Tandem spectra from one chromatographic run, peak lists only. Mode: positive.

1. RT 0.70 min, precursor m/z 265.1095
strong (>30%): 130.0376 91.0445 84.0362
medium (5-30%): 201.1202 136.0643 122.0607 105.0583 102.0448 101.0623 43.0120

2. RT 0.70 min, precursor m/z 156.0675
strong (>30%): 110.0629 93.0348 83.0525 68.0423
medium (5-30%): 110.0916 82.0460 66.0277 56.0403 55.0508 45.0242

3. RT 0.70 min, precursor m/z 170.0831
strong (>30%): 124.0749 96.0591 95.0561 83.0526
medium (5-30%): 109.0676 96.0877 81.0373 68.0444 57.0376 41.0299

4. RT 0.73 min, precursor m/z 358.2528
strong (>30%): 155.1348 137.1259 95.0792 81.0644
medium (5-30%): 358.2521 176.1065 161.1226 85.0230 69.0650 67.0491

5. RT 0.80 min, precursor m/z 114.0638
strong (>30%): 44.0472
medium (5-30%): 100.0896 43.0291
weak (<5%): 73.0001 62.9293 42.0208

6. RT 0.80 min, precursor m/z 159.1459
strong (>30%): 83.0469 55.0548
medium (5-30%): 115.0744 102.0528 72.0365 60.0783 44.0475
weak (<5%): 100.0695 83.1155 53.0377

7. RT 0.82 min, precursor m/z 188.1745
strong (>30%): 100.0737 72.0773 58.0629
medium (5-30%): 131.1192 118.0634 114.0883 112.1098 84.0800 72.1011 70.0631

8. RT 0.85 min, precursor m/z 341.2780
strong (>30%): 216.1924 198.1837
medium (5-30%): 196.1641 140.1024 100.1100
weak (<5%): 163.1469 83.0809 81.0724 76.0730 69.0649

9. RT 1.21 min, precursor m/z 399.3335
strong (>30%): 114.0652
medium (5-30%): 268.2596 250.2551 238.2530 205.1190 183.1210 115.0691 114.1404 71.0810
weak (<5%): 134.0397

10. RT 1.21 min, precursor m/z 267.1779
strong (>30%): 183.0945 98.9847
medium (5-30%): 211.1203 182.0875 169.0964 167.1116 166.0683 127.0496 122.0659 117.0605

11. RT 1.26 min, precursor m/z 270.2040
strong (>30%): 185.1001 184.1003
medium (5-30%): 186.1052 185.1394 169.0859 168.0745 108.0593 105.0394 94.0609 43.0535

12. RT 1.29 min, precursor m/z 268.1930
strong (>30%): 211.1215 184.0964 167.0615
medium (5-30%): 253.1701 169.0946 167.1054 119.0728 97.9374 93.0633 68.0470

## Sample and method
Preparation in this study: Urine frozen at -80 C; analysed by Q-TOF LC-MS/MS in positive mode; pooled group samples injected at two volumes.
Study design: Urine metabolomics of patients with minimal change disease and focal segmental glomerulosclerosis compared with healthy controls, to understand glomerular disease pathophysiology. These runs are pooled urine samples per group acquired for MS/MS in positive mode.
This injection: run type: pooled QC; method: Q-TOF LC-MS/MS positive mode
Project: Metabolomics Workbench ST000329 - GNPS - Minimal change disease and focal segmental sclerosis in urine
